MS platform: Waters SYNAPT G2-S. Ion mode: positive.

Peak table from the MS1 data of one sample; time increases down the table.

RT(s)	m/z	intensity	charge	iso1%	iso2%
1026	357.0118	6.4e2	-	-	-
1026	733.5500	5.0e2	-	-	-
1026	446.1185	4.0e2	-	-	-
1031	166.1590	9.7e2	-	-	-
1031	551.4931	9.0e2	-	-	-
1031	283.1716	9.0e2	-	-	-
1031	226.1432	8.5e2	-	-	-
1031	665.4562	8.3e2	-	-	-
1031	745.5435	7.6e2	-	-	-
1031	441.3194	6.8e2	-	-	-
1031	836.7711	6.6e2	-	-	-
1031	614.4826	6.3e2	-	-	-
1031	731.5297	5.9e2	-	-	-
1031	282.2062	5.5e2	-	-	-
1035	125.0712	1.5e3	-	-	-
1035	750.5142	1.0e3	-	-	-
1035	495.2629	1.0e3	-	-	-
1035	816.6312	8.8e2	-	-	-
1035	789.6066	7.1e2	-	-	-
1035	281.1875	6.2e2	-	-	-
1035	760.5781	6.1e2	-	-	-
1035	451.3610	4.4e2	-	-	-
1038	241.2351	1.3e3	-	-	-
1038	505.1035	1.2e3	-	-	-
1038	556.4388	1.0e3	-	-	-
1038	751.5236	8.7e2	-	-	-
1038	363.3073	6.5e2	-	-	-
1038	765.5340	5.8e2	-	-	-
1038	388.2526	5.8e2	-	-	-
1038	151.0966	5.7e2	-	-	-
1038	584.4715	5.3e2	-	-	-
1038	538.4886	5.2e2	-	-	-
1038	376.2577	4.1e2	-	-	-
1038	601.5131	3.6e2	-	-	-
1043	838.2378	9.1e2	-	-	-
1043	261.1955	8.4e2	-	-	-
1043	845.7101	7.2e2	-	-	-
1043	577.1204	6.9e2	-	-	-
1043	435.3662	4.1e2	-	-	-
1043	223.0820	4.0e2	-	-	-
1043	783.7243	3.6e2	-	-	-
1043	828.5104	3.1e2	-	-	-
1047	133.0862	2.1e3	-	-	-
1047	815.6485	1.1e3	-	-	-
1047	311.2937	1.0e3	-	-	-
1047	280.1895	6.9e2	-	-	-
1047	120.1022	4.5e2	-	-	-
1047	696.4329	3.9e2	-	-	-
1052	600.4652	9.4e2	-	-	-
1052	222.0850	7.9e2	-	-	-
1052	468.3862	6.1e2	-	-	-
1052	236.2006	5.8e2	-	-	-
1052	355.2169	5.4e2	-	-	-
1052	221.1368	5.3e2	-	-	-
1052	170.1310	4.5e2	-	-	-
1052	784.4817	4.1e2	-	-	-
1052	825.7733	3.7e2	-	-	-
1055	764.2187	9.9e2	-	-	-
1055	225.1960	8.4e2	-	-	-
1055	512.4136	8.2e2	-	-	-
1055	459.2840	7.5e2	-	-	-
1055	382.2547	7.1e2	-	-	-
1055	437.3115	6.8e2	-	-	-
1055	372.0641	6.1e2	-	-	-
1055	669.6160	5.7e2	-	-	-
1055	717.5137	4.8e2	-	-	-
1055	521.1364	4.6e2	-	-	-
1055	358.0426	3.6e2	-	-	-
1060	613.1879	2.6e3	-	-	-
1060	290.1744	7.9e2	-	-	-
1060	309.1902	6.8e2	-	-	-
1060	774.5953	5.3e2	-	-	-
1060	590.4243	5.0e2	-	-	-
1060	401.2365	5.0e2	-	-	-
1060	225.1614	4.9e2	-	-	-
1063	688.1967	5.3e3	-	-	-
1063	149.0236	1.4e3	-	-	-
1063	837.2234	1.4e3	-	-	-
1063	564.3566	9.9e2	-	-	-
1063	523.6002	7.4e2	-	-	-
1063	824.7731	7.3e2	-	-	-
1063	540.4453	5.3e2	-	-	-
1063	154.1228	5.3e2	-	-	-
1063	223.1804	5.2e2	-	-	-
1063	365.2782	4.9e2	-	-	-
1063	538.4866	4.5e2	-	-	-
1063	837.7683	4.3e2	-	-	-
1063	251.1751	4.2e2	-	-	-
1067	750.5223	1.0e3	-	-	-
1067	780.1428	9.2e2	-	-	-
1067	212.1644	6.9e2	-	-	-
1067	175.1329	6.8e2	-	-	-
1067	539.1682	6.5e2	-	-	-
1067	103.0758	5.6e2	-	-	-
1067	644.4937	5.3e2	-	-	-
1067	179.1176	4.5e2	-	-	-
1067	340.3926	4.4e2	-	-	-
1067	777.5661	4.2e2	-	-	-
1067	236.1637	4.1e2	-	-	-
1067	222.1473	4.0e2	-	-	-
1067	810.7404	3.9e2	-	-	-
1072	308.1847	3.2e3	-	-	-
1072	170.1368	1.2e3	-	-	-
1072	208.0305	7.1e2	-	-	-
1072	318.2779	6.0e2	-	-	-
1072	792.6699	5.5e2	-	-	-
1072	506.1040	4.3e2	-	-	-
1072	208.1337	4.1e2	-	-	-
1075	710.2091	1.1e3	-	-	-
1075	228.1019	8.7e2	-	-	-
1075	672.5235	6.5e2	-	-	-
1075	615.1783	5.7e2	-	-	-
1075	811.7516	5.6e2	-	-	-
1075	324.2302	4.3e2	-	-	-
1075	264.1965	4.2e2	-	-	-
1075	282.2770	3.5e2	-	-	-
1080	689.1983	1.9e3	-	-	-
1080	237.1958	1.6e3	-	-	-
1080	764.5304	9.1e2	-	-	-
1080	520.3253	8.2e2	-	-	-
1080	279.2059	7.6e2	-	-	-
1080	628.4987	5.9e2	-	-	-
1080	252.2074	5.5e2	-	-	-
1080	784.4911	5.2e2	-	-	-
1080	465.3451	5.0e2	-	-	-
1080	153.0910	4.9e2	-	-	-
1080	684.5580	4.3e2	-	-	-
1080	250.1906	4.3e2	-	-	-
1084	268.2628	2.9e3	-	-	-
1084	327.2000	1.8e3	-	-	-
1084	343.2952	1.1e3	-	-	-
1084	794.7164	6.9e2	-	-	-
1084	849.7726	6.2e2	-	-	-
1084	806.7149	6.0e2	-	-	-
1084	552.5004	5.5e2	-	-	-
1084	832.6875	5.3e2	-	-	-
1084	363.3109	4.9e2	-	-	-
1084	821.7379	4.3e2	-	-	-
1089	614.1775	1.8e3	-	-	-
1089	519.1360	1.4e3	-	-	-
1089	239.1478	9.7e2	-	-	-
1089	706.1201	8.6e2	-	-	-
1089	846.6870	6.7e2	-	-	-
1089	181.1334	6.5e2	-	-	-
1089	428.3724	6.2e2	-	-	-
1089	752.6376	6.1e2	-	-	-
1092	277.1912	1.0e3	-	-	-
1092	520.3301	9.7e2	-	-	-
1092	309.1880	8.6e2	-	-	-
1092	313.3200	8.0e2	-	-	-
1092	835.5932	7.6e2	-	-	-
1092	764.2058	6.9e2	-	-	-
1092	195.1154	6.3e2	-	-	-
1092	255.2321	3.9e2	-	-	-
1092	678.4750	3.8e2	-	-	-
1096	158.1540	8.0e2	-	-	-
1096	760.5667	6.6e2	-	-	-
1096	740.4584	5.1e2	-	-	-
1096	284.2941	4.7e2	-	-	-
1096	265.1636	3.9e2	-	-	-
1101	537.1632	3.2e3	-	-	-
1101	781.1478	1.4e3	-	-	-
1101	241.2331	9.7e2	-	-	-
1101	256.2632	5.8e2	-	-	-
1101	546.3974	5.7e2	-	-	-
1101	837.5996	5.6e2	-	-	-
1101	751.5134	5.3e2	-	-	-
1101	787.5907	4.8e2	-	-	-
1101	198.1852	4.4e2	-	-	-
1104	803.6549	8.2e2	-	-	-
1104	234.1848	7.5e2	-	-	-
1104	640.5781	6.4e2	-	-	-
1104	614.4821	5.7e2	-	-	-
1104	836.7625	4.8e2	-	-	-
1104	776.5672	4.4e2	-	-	-
1104	118.0650	4.3e2	-	-	-
1109	371.2260	1.6e3	-	-	-
1109	268.2993	1.0e3	-	-	-
1109	380.2940	9.3e2	-	-	-
1109	782.7182	6.9e2	-	-	-
1109	817.6722	6.5e2	-	-	-
1109	801.6340	6.2e2	-	-	-
1109	475.0013	6.1e2	-	-	-
1109	212.2009	5.9e2	-	-	-
1109	270.3143	5.7e2	-	-	-
1109	185.1648	5.4e2	-	-	-
1109	753.2421	5.4e2	-	-	-
1109	195.1511	4.9e2	-	-	-
1109	147.0660	4.7e2	-	-	-
1109	311.2673	4.6e2	-	-	-
1109	224.0603	4.4e2	-	-	-
1112	323.1954	1.4e3	-	-	-
1112	195.1573	1.2e3	-	-	-
1112	409.1786	1.2e3	-	-	-
1112	283.1740	1.1e3	-	-	-
1112	779.1586	9.2e2	-	-	-
1112	195.1226	7.3e2	-	-	-
1112	221.1139	5.9e2	-	-	-
1112	236.1647	5.7e2	-	-	-
1112	696.4321	5.6e2	-	-	-
